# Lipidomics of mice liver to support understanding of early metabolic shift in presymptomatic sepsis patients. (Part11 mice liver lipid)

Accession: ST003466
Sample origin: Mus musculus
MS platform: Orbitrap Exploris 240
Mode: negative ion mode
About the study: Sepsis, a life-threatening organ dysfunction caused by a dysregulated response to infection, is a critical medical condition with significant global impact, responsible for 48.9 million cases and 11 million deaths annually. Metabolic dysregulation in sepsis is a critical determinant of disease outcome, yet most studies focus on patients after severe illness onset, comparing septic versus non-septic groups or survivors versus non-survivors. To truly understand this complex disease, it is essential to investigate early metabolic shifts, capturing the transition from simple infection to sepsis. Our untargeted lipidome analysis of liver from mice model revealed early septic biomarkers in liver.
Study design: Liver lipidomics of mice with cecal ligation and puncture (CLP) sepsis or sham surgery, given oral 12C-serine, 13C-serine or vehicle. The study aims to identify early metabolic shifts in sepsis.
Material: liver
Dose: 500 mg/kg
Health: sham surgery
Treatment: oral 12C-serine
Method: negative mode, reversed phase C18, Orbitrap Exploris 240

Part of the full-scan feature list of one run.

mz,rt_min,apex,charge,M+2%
368.889,14.47,2.3e5,-,-
1485.233,14.47,1.6e5,-,-
634.823,14.47,9.6e4,-,-
760.608,14.49,1.4e5,-,-
341.049,14.51,1.7e5,-,-
1306.203,14.51,1.2e5,-,-
1285.194,14.54,3.4e5,1,66
1361.211,14.54,2.6e5,1,-
1297.221,14.54,2.4e5,1,-
1283.193,14.54,2.0e5,1,-
1294.226,14.55,4.1e5,1,-
493.242,14.55,3.3e5,1,-
299.002,14.55,2.6e5,-,-
1307.187,14.56,5.3e5,1,-
694.635,14.56,4.3e5,1,14
210.950,14.56,3.1e5,-,-
256.955,14.56,2.7e5,-,-
1341.269,14.56,1.7e5,1,-
346.018,14.56,1.6e5,-,-
684.608,14.56,1.4e5,1,45
965.195,14.56,1.4e5,-,-
1179.176,14.56,1.1e5,1,-
711.625,14.56,1.1e5,-,-
1339.267,14.57,3.4e5,-,-
1085.128,14.57,2.1e5,1,-
1116.211,14.57,1.4e5,1,57
1234.257,14.58,6.5e5,1,74
1233.257,14.58,4.9e5,-,-
1351.235,14.58,1.1e5,1,-
668.619,14.58,1.1e5,-,-
1025.162,14.59,1.9e5,1,94
1383.294,14.59,1.7e5,1,55
1301.243,14.59,1.6e5,1,-
1342.187,14.59,1.3e5,1,84
1115.212,14.59,1.2e5,-,-
1381.300,14.59,1.1e5,1,-
1097.201,14.60,3.1e5,1,98
1224.229,14.60,1.4e5,-,-
748.402,14.60,1.2e5,-,-
1225.226,14.61,1.8e5,1,67
706.636,14.61,1.2e5,1,-
693.595,14.64,9.6e4,-,-
697.610,14.65,2.3e5,1,-
670.591,14.66,4.4e5,1,38
1293.225,14.66,3.2e5,-,-
225.025,14.67,5.5e5,-,-
310.931,14.67,5.0e5,-,-
240.058,14.67,3.1e5,-,-
1296.223,14.67,2.9e5,-,-
203.087,14.67,2.8e5,-,-
241.056,14.67,2.4e5,-,-
298.047,14.67,1.9e5,-,-
201.071,14.67,1.4e5,-,-
387.097,14.67,1.3e5,-,-
203.074,14.67,1.1e5,-,-
1397.236,14.68,3.7e5,1,-
1482.344,14.68,2.6e5,1,-
226.966,14.68,2.3e5,1,-
1173.289,14.68,2.2e5,1,102
1495.362,14.68,1.7e5,1,101
743.139,14.69,3.0e5,1,-
1222.132,14.69,1.7e5,-,-
745.138,14.72,1.5e5,1,-
1287.281,14.74,1.1e5,1,102
1375.245,14.74,1.0e5,1,65
1435.211,14.76,9.5e4,1,87
493.242,14.77,2.6e5,1,-
713.575,14.77,1.8e5,1,-
346.018,14.77,1.2e5,-,-
785.536,14.77,1.1e5,1,-
1279.100,14.78,1.3e5,-,-
1301.246,14.81,1.9e5,1,-
1098.202,14.82,2.7e5,1,63
1225.227,14.82,2.1e5,1,56
1223.227,14.82,1.2e5,-,-
1246.233,14.82,1.2e5,-,-
1306.211,14.82,1.1e5,-,-
1188.252,14.83,6.5e5,1,71
1187.251,14.83,5.4e5,-,-
1405.327,14.83,4.5e5,1,-
1311.203,14.83,1.7e5,-,-
1416.224,14.83,1.3e5,1,63
1097.201,14.84,2.2e5,-,-
1440.193,14.84,1.7e5,1,94
1178.179,14.84,1.3e5,-,-
1313.210,14.84,1.1e5,-,-
1086.129,14.86,1.5e5,1,-
1027.161,14.86,1.2e5,-,-
1026.163,14.86,1.1e5,-,-
1367.147,14.86,1.0e5,-,-
1253.224,14.87,1.4e5,-,-
297.047,14.88,4.1e5,-,-
224.027,14.88,3.6e5,1,-
225.025,14.88,3.2e5,-,-
241.056,14.88,1.1e5,-,-
240.059,14.88,9.7e4,-,-
1337.269,14.89,2.7e5,1,-
1443.188,14.90,1.2e5,-,-
711.625,14.91,3.5e5,1,14
762.623,14.91,1.7e5,1,-
